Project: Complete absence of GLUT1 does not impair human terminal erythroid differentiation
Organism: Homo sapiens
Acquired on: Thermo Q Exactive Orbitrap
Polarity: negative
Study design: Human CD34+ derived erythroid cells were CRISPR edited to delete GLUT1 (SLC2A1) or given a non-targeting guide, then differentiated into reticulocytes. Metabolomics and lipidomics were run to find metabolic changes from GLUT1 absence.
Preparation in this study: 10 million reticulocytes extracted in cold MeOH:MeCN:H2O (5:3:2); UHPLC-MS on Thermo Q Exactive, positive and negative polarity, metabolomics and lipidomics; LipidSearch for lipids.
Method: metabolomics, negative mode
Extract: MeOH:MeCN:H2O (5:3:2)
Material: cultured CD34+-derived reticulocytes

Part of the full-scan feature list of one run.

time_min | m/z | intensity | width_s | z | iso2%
1.71 | 90.9320 | 1.2e4 | 17 | - | -
1.71 | 106.0396 | 9.5e3 | 9 | - | -
1.71 | 277.1807 | 9.1e3 | 10 | - | -
1.71 | 271.1551 | 8.2e3 | 6 | - | -
1.71 | 99.0070 | 8.1e3 | 14 | - | -
1.71 | 151.0753 | 7.0e3 | 6 | - | -
1.71 | 273.1707 | 6.7e3 | 4 | - | -
1.71 | 299.1499 | 6.6e3 | 5 | - | -
1.71 | 151.1116 | 5.6e3 | 2 | - | -
1.71 | 208.9393 | 4.8e3 | 14 | - | -
1.71 | 138.0548 | 4.0e3 | 3 | - | -
1.71 | 149.9357 | 3.1e3 | 8 | - | -
1.71 | 222.9550 | 2.7e3 | 8 | - | -
1.72 | 229.1441 | 6.6e4 | 3 | 1 | -
1.72 | 214.1442 | 6.1e4 | 2 | - | -
1.72 | 167.0190 | 5.6e4 | 2 | - | -
1.72 | 212.9785 | 5.4e4 | 2 | - | -
1.72 | 297.1706 | 4.2e4 | 2 | - | -
1.72 | 115.9192 | 4.2e4 | 18 | - | -
1.72 | 208.0609 | 4.1e4 | 2 | - | -
1.72 | 179.0704 | 3.8e4 | 2 | - | -
1.72 | 164.0706 | 3.1e4 | 3 | - | -
1.72 | 130.9822 | 2.8e4 | 20 | 1 | -
1.72 | 289.0693 | 2.8e4 | 2 | - | -
1.72 | 177.0911 | 2.5e4 | 2 | - | -
1.72 | 345.2282 | 2.2e4 | 3 | - | -
1.72 | 199.0968 | 2.1e4 | 5 | - | -
1.72 | 259.1549 | 1.5e4 | 6 | - | -
1.72 | 168.1020 | 1.3e4 | 3 | - | -
1.72 | 301.1656 | 1.3e4 | 3 | - | -
1.72 | 255.1232 | 1.2e4 | 5 | - | -
1.72 | 283.1550 | 1.2e4 | 4 | - | -
1.72 | 139.1115 | 1.1e4 | 4 | - | -
1.72 | 166.0499 | 9.4e3 | 3 | - | -
1.72 | 285.1706 | 8.8e3 | 6 | - | -
1.72 | 238.9124 | 8.7e3 | 6 | - | -
1.72 | 165.0547 | 8.4e3 | 4 | - | -
1.72 | 213.0250 | 7.5e3 | 3 | - | -
1.72 | 148.9176 | 7.3e3 | 12 | - | -
1.72 | 222.9761 | 7.3e3 | 26 | - | -
1.72 | 207.1014 | 6.4e3 | 4 | - | -
1.72 | 150.9876 | 6.1e3 | 6 | - | -
1.72 | 287.1863 | 5.1e3 | 2 | - | -
1.72 | 176.9490 | 5.0e3 | 5 | - | -
1.72 | 329.1606 | 4.9e3 | 2 | - | -
1.72 | 181.1224 | 4.2e3 | 2 | - | -
1.72 | 114.0182 | 4.1e3 | 3 | - | -
1.73 | 197.0195 | 5.6e4 | 2 | - | -
1.73 | 163.1117 | 3.4e4 | 2 | - | -
1.73 | 227.1284 | 3.4e4 | 5 | 1 | -
1.73 | 149.0596 | 2.9e4 | 3 | - | -
1.73 | 127.0750 | 2.1e4 | 4 | - | -
1.73 | 269.1394 | 1.8e4 | 4 | - | -
1.73 | 223.0968 | 1.6e4 | 3 | - | -
1.73 | 251.1287 | 1.3e4 | 3 | - | -
1.73 | 101.0592 | 9.4e3 | 20 | - | -
1.73 | 311.1499 | 8.1e3 | 3 | - | -
1.73 | 343.2127 | 7.7e3 | 2 | - | -
1.73 | 357.1555 | 6.6e3 | 6 | - | -
1.73 | 343.1762 | 5.7e3 | 4 | - | -
1.73 | 125.0594 | 5.4e3 | 10 | - | -
1.73 | 89.9241 | 4.2e3 | 20 | - | -
1.73 | 87.0184 | 3.2e3 | 5 | - | -
1.73 | 87.0436 | 3.0e3 | 4 | - | -
1.74 | 239.1285 | 4.3e4 | 3 | - | -
1.74 | 225.0071 | 3.5e4 | 4 | - | -
1.74 | 195.1382 | 3.1e4 | 3 | - | -
1.74 | 179.1068 | 9.9e3 | 5 | - | -
1.74 | 208.9603 | 9.6e3 | 23 | - | -
1.74 | 253.1057 | 9.6e3 | 6 | - | -
1.74 | 313.1657 | 9.1e3 | 4 | - | -
1.74 | 301.2019 | 5.8e3 | 3 | - | -
1.75 | 313.1195 | 5.8e4 | 4 | - | -
1.75 | 253.1443 | 5.4e4 | 3 | 1 | -
1.75 | 228.1600 | 4.7e4 | 2 | - | -
1.75 | 315.1815 | 2.5e4 | 2 | - | -
1.75 | 209.1177 | 2.2e4 | 4 | - | -
1.75 | 160.9379 | 2.1e4 | 22 | - | -
1.75 | 247.1370 | 1.5e4 | 2 | - | -
1.75 | 307.1550 | 1.4e4 | 3 | - | -
1.75 | 206.9438 | 1.4e4 | 12 | - | -
1.75 | 174.9909 | 1.4e4 | 22 | - | -
1.75 | 127.1114 | 1.3e4 | 3 | - | -
1.75 | 76.9683 | 1.1e4 | 4 | - | -
1.75 | 109.0392 | 8.8e3 | 23 | - | -
1.75 | 299.1863 | 8.3e3 | 5 | - | -
1.75 | 335.1015 | 8.3e3 | 2 | - | -
1.75 | 162.9333 | 8.2e3 | 15 | - | -
1.75 | 153.1273 | 8.1e3 | 4 | - | -
1.75 | 141.1272 | 6.4e3 | 4 | - | -
1.75 | 99.0800 | 6.4e3 | 4 | - | -
1.75 | 148.9485 | 5.7e3 | 7 | - | -
1.75 | 226.9654 | 5.5e3 | 7 | - | -
1.75 | 256.9590 | 5.1e3 | 14 | - | -
1.75 | 159.0835 | 4.5e3 | 3 | - | -
1.75 | 191.9455 | 4.2e3 | 7 | - | -
1.75 | 129.0164 | 3.5e3 | 6 | - | -
1.76 | 227.9894 | 3.8e4 | 2 | - | -
1.76 | 497.1673 | 3.7e4 | 2 | - | -
1.76 | 323.1499 | 3.3e4 | 2 | - | -
1.76 | 209.1540 | 2.9e4 | 4 | - | -
1.76 | 197.1176 | 2.4e4 | 6 | - | -
1.76 | 162.9670 | 1.7e4 | 10 | - | -
1.76 | 257.1393 | 1.6e4 | 6 | - | -
1.76 | 197.1539 | 1.4e4 | 5 | - | -
1.76 | 92.9997 | 1.4e4 | 14 | - | -
1.76 | 157.0678 | 1.2e4 | 5 | - | -
1.76 | 255.1600 | 1.1e4 | 6 | - | -
1.76 | 195.0443 | 1.0e4 | 15 | - | -
1.76 | 192.9280 | 9.4e3 | 17 | - | -
1.76 | 265.1436 | 8.6e3 | 4 | - | -
1.76 | 144.9222 | 7.8e3 | 8 | - | -
1.76 | 156.9199 | 7.2e3 | 11 | - | -
1.76 | 178.9418 | 7.0e3 | 12 | - | -
1.76 | 283.1179 | 6.5e3 | 3 | - | -
1.76 | 162.9640 | 4.7e3 | 5 | - | -
1.76 | 242.9432 | 4.6e3 | 10 | - | -
1.76 | 153.0545 | 4.2e3 | 5 | - | -
1.76 | 106.9269 | 3.7e3 | 19 | - | -
1.76 | 150.9461 | 3.5e3 | 5 | - | -
1.76 | 134.9710 | 3.3e3 | 5 | - | -
1.76 | 394.2233 | 2.3e4 | 2 | - | -
1.76 | 263.1650 | 1.2e4 | 4 | - | -
1.76 | 251.1649 | 1.1e4 | 3 | - | -
1.76 | 122.0233 | 9.7e3 | 16 | - | -
1.76 | 164.9262 | 8.5e3 | 10 | - | -
1.76 | 206.8971 | 8.0e3 | 9 | - | -
1.76 | 155.1430 | 7.3e3 | 3 | - | -
1.76 | 235.0969 | 6.8e3 | 4 | - | -
1.76 | 177.0943 | 6.0e3 | 3 | - | -
1.76 | 209.0809 | 5.7e3 | 5 | - | -
1.76 | 205.9613 | 3.2e3 | 6 | - | -
1.77 | 265.1808 | 5.1e4 | 2 | - | -
1.77 | 267.1236 | 4.2e4 | 2 | - | -
1.77 | 295.1548 | 2.4e4 | 3 | - | -
1.77 | 273.0437 | 1.5e4 | 3 | - | -
1.77 | 223.1336 | 1.4e4 | 7 | - | -
1.77 | 261.1526 | 1.0e4 | 4 | - | -
1.77 | 208.1094 | 8.1e3 | 6 | - | -
1.77 | 377.1583 | 6.9e3 | 3 | - | -
1.77 | 220.9596 | 6.6e3 | 18 | - | -
1.77 | 285.1342 | 6.1e3 | 7 | - | -
1.77 | 220.9651 | 3.6e3 | 4 | - | -
1.78 | 201.1125 | 4.6e4 | 2 | - | -
1.78 | 163.0753 | 3.9e4 | 2 | - | -
1.78 | 201.1488 | 3.6e4 | 3 | - | -
1.78 | 211.1332 | 3.3e4 | 5 | - | -
1.78 | 353.0316 | 3.3e4 | 5 | 1 | 49
1.78 | 193.0862 | 1.8e4 | 5 | - | -
1.78 | 175.0786 | 1.6e4 | 6 | - | -
1.78 | 301.1206 | 1.3e4 | 2 | - | -
1.78 | 125.0958 | 1.1e4 | 7 | - | -
1.78 | 380.0507 | 8.7e3 | 4 | - | -
1.78 | 235.1700 | 7.4e3 | 3 | - | -
1.78 | 281.1387 | 7.1e3 | 8 | - | -
1.78 | 219.1020 | 7.1e3 | 3 | - | -
1.78 | 342.9983 | 6.0e3 | 6 | - | -
1.78 | 152.9380 | 5.6e3 | 6 | - | -
1.78 | 347.1472 | 4.6e3 | 3 | - | -
1.79 | 300.0432 | 4.6e4 | 6 | 1 | -
1.79 | 367.0316 | 4.4e4 | 5 | 1 | -
1.79 | 301.0408 | 3.6e4 | 6 | - | -
1.79 | 249.1529 | 2.1e4 | 1 | - | -
1.79 | 333.1739 | 1.2e4 | 3 | - | -
1.79 | 118.0396 | 4.6e3 | 3 | - | -
1.80 | 318.9796 | 4.7e4 | 2 | - | -
1.80 | 146.0235 | 3.6e4 | 11 | - | -
1.80 | 311.1864 | 3.4e4 | 3 | - | -
1.80 | 237.1855 | 3.1e4 | 1 | - | -
1.80 | 357.0030 | 8.6e3 | 5 | - | -
1.80 | 363.0606 | 8.4e3 | 4 | - | -
1.80 | 393.1531 | 4.3e3 | 3 | - | -
1.80 | 82.0395 | 4.3e3 | 8 | - | -
1.81 | 447.1338 | 3.3e4 | 1 | - | -
1.81 | 76.9686 | 2.6e4 | 6 | - | -
1.81 | 101.0229 | 2.5e4 | 15 | - | -
1.81 | 157.0106 | 2.4e4 | 10 | - | -
1.81 | 183.0441 | 1.9e4 | 22 | - | -
1.81 | 163.0785 | 1.3e4 | 5 | - | -
1.81 | 300.0989 | 1.3e4 | 6 | - | -
1.81 | 152.9667 | 9.2e3 | 6 | - | -
1.81 | 248.9599 | 8.5e3 | 10 | - | -
1.81 | 73.0279 | 7.0e3 | 11 | - | -
1.81 | 289.1842 | 6.4e3 | 4 | - | -
1.81 | 397.0341 | 6.2e3 | 5 | - | -
1.81 | 321.0682 | 6.0e3 | 6 | - | -
1.81 | 389.2365 | 4.8e3 | 6 | - | -
1.81 | 159.0287 | 4.4e3 | 11 | - | -
1.82 | 339.0027 | 5.8e4 | 5 | 1 | 23
1.82 | 321.0806 | 3.8e4 | 6 | - | -
1.82 | 261.1161 | 3.6e4 | 2 | - | -
1.82 | 143.0700 | 3.0e4 | 14 | - | -
1.82 | 261.0594 | 2.8e4 | 6 | - | -
1.82 | 297.0361 | 2.7e4 | 5 | - | -
1.82 | 377.0217 | 2.6e4 | 5 | 1 | -
1.82 | 185.0598 | 2.3e4 | 15 | - | -
1.82 | 147.0470 | 2.0e4 | 2 | - | -
1.82 | 177.0910 | 1.9e4 | 2 | - | -
1.82 | 162.0185 | 1.9e4 | 15 | - | -
1.82 | 199.1694 | 1.7e4 | 15 | - | -
